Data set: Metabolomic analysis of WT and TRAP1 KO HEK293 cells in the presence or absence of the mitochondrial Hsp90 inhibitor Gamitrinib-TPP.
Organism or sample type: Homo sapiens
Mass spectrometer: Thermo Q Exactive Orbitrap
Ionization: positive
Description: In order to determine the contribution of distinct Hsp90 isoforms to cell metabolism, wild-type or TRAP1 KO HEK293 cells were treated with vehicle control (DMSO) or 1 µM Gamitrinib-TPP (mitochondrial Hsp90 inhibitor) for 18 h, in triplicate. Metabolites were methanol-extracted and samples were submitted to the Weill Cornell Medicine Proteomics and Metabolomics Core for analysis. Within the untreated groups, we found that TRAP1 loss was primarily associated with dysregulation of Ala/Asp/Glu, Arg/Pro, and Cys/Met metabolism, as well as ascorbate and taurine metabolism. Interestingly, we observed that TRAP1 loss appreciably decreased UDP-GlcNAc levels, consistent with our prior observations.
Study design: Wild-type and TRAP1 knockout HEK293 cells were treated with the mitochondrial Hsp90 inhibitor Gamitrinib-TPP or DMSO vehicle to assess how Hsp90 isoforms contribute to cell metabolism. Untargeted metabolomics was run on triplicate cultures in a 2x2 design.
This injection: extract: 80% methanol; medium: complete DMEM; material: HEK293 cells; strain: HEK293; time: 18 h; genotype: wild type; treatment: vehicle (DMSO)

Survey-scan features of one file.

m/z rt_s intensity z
226.988 501 2.8e4 -
165.925 501 2.5e4 -
266.006 501 2.3e4 -
146.926 501 1.7e4 -
330.008 501 1.7e4 -
262.982 502 1.4e5 1
148.993 502 9.3e4 -
189.970 502 6.7e4 -
158.012 502 4.0e4 -
210.957 502 3.2e4 -
213.931 502 2.6e4 -
220.971 502 2.5e4 -
203.139 502 2.5e4 -
286.943 502 2.3e4 -
250.949 502 1.8e4 -
247.004 503 2.3e5 1
206.027 503 2.2e5 1
160.133 503 4.0e4 -
192.944 503 3.6e4 -
234.918 503 3.3e4 -
265.956 503 3.0e4 -
302.974 503 2.7e4 -
218.034 503 2.6e4 -
224.979 503 2.4e4 -
304.008 503 2.2e4 -
278.903 503 1.9e4 -
331.981 503 1.9e4 -
204.994 503 1.7e4 -
237.979 503 1.7e4 -
270.965 503 1.7e4 -
186.995 505 1.0e5 -
329.007 505 8.0e4 -
147.959 505 3.6e4 -
304.899 505 2.3e4 -
286.996 505 2.3e4 -
278.956 505 2.1e4 -
162.112 505 2.0e4 -
107.967 506 1.6e5 -
407.887 506 1.7e4 -
224.128 509 1.1e5 -
